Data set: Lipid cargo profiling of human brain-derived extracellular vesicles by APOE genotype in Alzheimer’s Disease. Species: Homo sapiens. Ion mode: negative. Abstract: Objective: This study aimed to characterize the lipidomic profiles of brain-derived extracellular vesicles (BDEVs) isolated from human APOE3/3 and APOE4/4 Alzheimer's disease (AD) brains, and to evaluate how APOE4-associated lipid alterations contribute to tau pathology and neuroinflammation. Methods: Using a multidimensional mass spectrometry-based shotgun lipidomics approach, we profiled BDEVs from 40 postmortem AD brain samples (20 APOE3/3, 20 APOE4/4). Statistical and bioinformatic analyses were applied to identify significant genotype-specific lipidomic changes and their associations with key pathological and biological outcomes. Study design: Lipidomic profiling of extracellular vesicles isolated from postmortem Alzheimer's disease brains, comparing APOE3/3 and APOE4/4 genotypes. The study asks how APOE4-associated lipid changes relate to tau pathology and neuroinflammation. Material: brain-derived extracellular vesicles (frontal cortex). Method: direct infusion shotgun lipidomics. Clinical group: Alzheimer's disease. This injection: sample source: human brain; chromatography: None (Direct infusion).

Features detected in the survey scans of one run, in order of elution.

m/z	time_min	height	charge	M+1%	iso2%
727.475	0.21	1.0e5	-	-	-
843.632	0.21	1.0e5	-	-	-
763.527	0.21	1.0e5	-	-	-
740.482	0.21	9.4e4	-	-	-
562.315	0.21	8.6e4	-	-	-
931.639	0.21	8.6e4	-	-	-
606.378	0.21	8.3e4	-	-	-
828.539	0.21	6.8e4	-	-	-
659.539	0.22	1.2e5	-	-	-
846.623	0.22	1.2e5	1	68	-
787.570	0.22	1.1e5	-	-	-
827.522	0.22	9.1e4	-	-	-
729.545	0.22	8.6e4	-	-	-
819.537	0.22	7.7e4	-	-	-
745.523	0.22	7.4e4	-	-	-
658.573	0.22	7.3e4	-	-	-
709.945	0.22	7.0e4	-	-	-
668.576	0.23	1.2e5	-	-	-
722.513	0.23	7.7e4	-	-	-
825.666	0.23	6.0e4	-	-	-
866.520	0.23	8.4e4	-	-	-
620.357	0.23	7.7e4	-	-	-
595.388	0.23	7.6e4	-	-	-
753.506	0.23	7.5e4	-	-	-
660.555	0.23	7.4e4	-	-	-
614.529	0.23	7.4e4	-	-	-
756.555	0.23	7.1e4	-	-	-
851.564	0.24	6.9e4	-	-	-
902.547	0.24	6.6e4	-	-	-
860.675	0.25	9.3e4	-	-	-
870.515	0.25	9.3e4	-	-	-
698.472	0.25	8.3e4	2	87	-
835.569	0.25	7.9e4	-	-	-
868.535	0.25	7.0e4	-	-	-
741.489	0.26	1.0e5	-	-	-
855.592	0.26	6.5e4	-	-	-
729.564	0.27	1.0e5	-	-	-
891.606	0.27	9.0e4	-	-	-
710.472	0.27	8.9e4	-	-	-
782.548	0.28	8.3e4	-	-	-
